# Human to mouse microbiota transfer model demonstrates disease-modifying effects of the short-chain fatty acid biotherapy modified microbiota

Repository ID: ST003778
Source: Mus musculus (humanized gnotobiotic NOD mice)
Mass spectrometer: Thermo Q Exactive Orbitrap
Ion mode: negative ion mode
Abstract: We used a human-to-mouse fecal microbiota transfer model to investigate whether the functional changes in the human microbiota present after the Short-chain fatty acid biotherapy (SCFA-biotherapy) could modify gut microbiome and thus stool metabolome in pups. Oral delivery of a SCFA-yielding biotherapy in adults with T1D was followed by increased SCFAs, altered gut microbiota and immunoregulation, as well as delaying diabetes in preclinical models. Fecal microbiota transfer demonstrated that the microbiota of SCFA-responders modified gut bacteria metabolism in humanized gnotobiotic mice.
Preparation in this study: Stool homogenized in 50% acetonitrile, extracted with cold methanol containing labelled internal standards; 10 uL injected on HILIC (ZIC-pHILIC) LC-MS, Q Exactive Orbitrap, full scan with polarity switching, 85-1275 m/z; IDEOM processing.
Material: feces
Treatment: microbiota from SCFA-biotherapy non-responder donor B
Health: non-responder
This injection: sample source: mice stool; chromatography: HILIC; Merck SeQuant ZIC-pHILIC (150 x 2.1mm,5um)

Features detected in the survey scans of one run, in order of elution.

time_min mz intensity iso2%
9.61 180.9811 2.7e5 -
9.61 388.1235 2.7e5 -
9.63 329.1032 9.0e5 -
9.63 328.1031 4.2e5 -
9.63 246.0612 4.0e5 -
9.63 306.0975 3.1e5 -
9.63 177.5694 2.9e5 -
9.63 164.0479 2.8e5 -
9.64 273.0878 4.4e5 -
9.64 206.0126 4.0e5 -
9.64 343.1506 3.8e5 -
9.64 325.1402 3.4e5 -
9.64 336.1307 2.5e5 -
9.64 479.2869 2.4e5 -
9.66 133.0505 8.8e5 -
9.66 305.1604 3.1e5 -
9.67 191.0018 9.8e5 -
9.67 198.0878 6.2e5 -
9.67 236.0565 5.9e5 -
9.67 110.9578 4.9e5 -
9.69 449.1302 7.9e5 -
9.69 342.1669 5.3e5 -
9.69 320.0800 3.8e5 -
9.69 276.0507 3.7e5 -
9.69 220.0363 3.0e5 -
9.69 191.0202 2.8e5 -
9.70 160.0614 1.7e6 -
9.70 245.0934 1.4e6 -
9.70 231.1237 1.4e6 -
9.72 317.1030 6.9e5 -
9.72 176.9861 6.4e5 -
9.72 220.0643 5.6e5 -
9.72 204.0312 2.9e5 -
9.72 256.1189 2.4e5 -
9.73 302.0872 5.4e5 -
9.73 206.9763 3.3e5 -
9.73 280.0823 2.7e5 -
9.73 450.1344 2.4e5 -
9.75 216.0509 1.0e6 -
9.75 291.0970 4.6e5 -
9.75 170.0458 4.4e5 -
9.75 356.0984 3.1e5 -
9.75 297.0610 2.5e5 -
9.76 487.3048 3.4e5 -
9.76 342.1319 3.4e5 -
9.76 440.1414 2.4e5 -
9.78 154.0509 2.4e6 -
9.78 363.1192 2.8e5 -
9.78 360.1276 2.7e5 -
9.79 258.0515 1.4e6 -
9.79 568.1373 7.5e5 -
9.79 229.1083 7.1e5 -
9.79 253.0831 6.2e5 -
9.79 375.1190 4.6e5 -
9.79 273.1341 2.9e5 -
9.79 193.0722 2.8e5 -
9.79 389.1555 2.7e5 -
9.79 477.1300 2.7e5 -
9.79 373.1128 2.4e5 -
9.81 254.1029 7.4e5 -
9.81 193.0173 5.1e5 -
9.81 533.2572 4.4e5 -
9.81 237.0984 3.0e5 -
9.81 342.0782 3.0e5 -
9.82 291.1090 4.8e5 -
9.82 324.0228 3.8e5 -
9.82 164.0849 3.3e5 -
9.82 354.0364 3.3e5 -
9.82 368.1458 2.7e5 -
9.82 195.0661 2.5e5 -
9.84 279.0385 5.6e5 -
9.84 349.1136 5.0e5 -
9.84 181.0175 4.3e5 -
9.84 493.0987 3.7e5 -
9.84 246.0449 3.6e5 -
9.84 421.2450 3.4e5 -
9.84 223.0820 3.3e5 -
9.84 265.0825 3.3e5 -
9.84 229.0825 3.3e5 -
9.84 545.2338 3.1e5 -
9.84 282.0288 2.7e5 -
9.84 186.9705 2.7e5 -
9.84 333.0977 2.5e5 -
9.85 220.0822 1.5e6 -
9.85 451.0660 1.0e6 -
9.85 334.1143 6.7e5 -
9.85 164.0488 5.5e5 -
9.85 514.3251 4.9e5 -
9.85 408.1768 4.1e5 -
9.85 327.0440 3.6e5 -
9.85 249.0071 3.4e5 -
9.85 164.0903 3.1e5 -
9.85 505.7435 2.9e5 -
9.85 194.0456 2.7e5 -
9.85 192.0666 2.5e5 -
9.87 251.1032 1.3e6 -
9.87 303.1559 7.8e5 -
9.87 265.0444 7.7e5 -
9.87 211.0721 3.2e5 -
9.88 243.0619 2.6e6 -
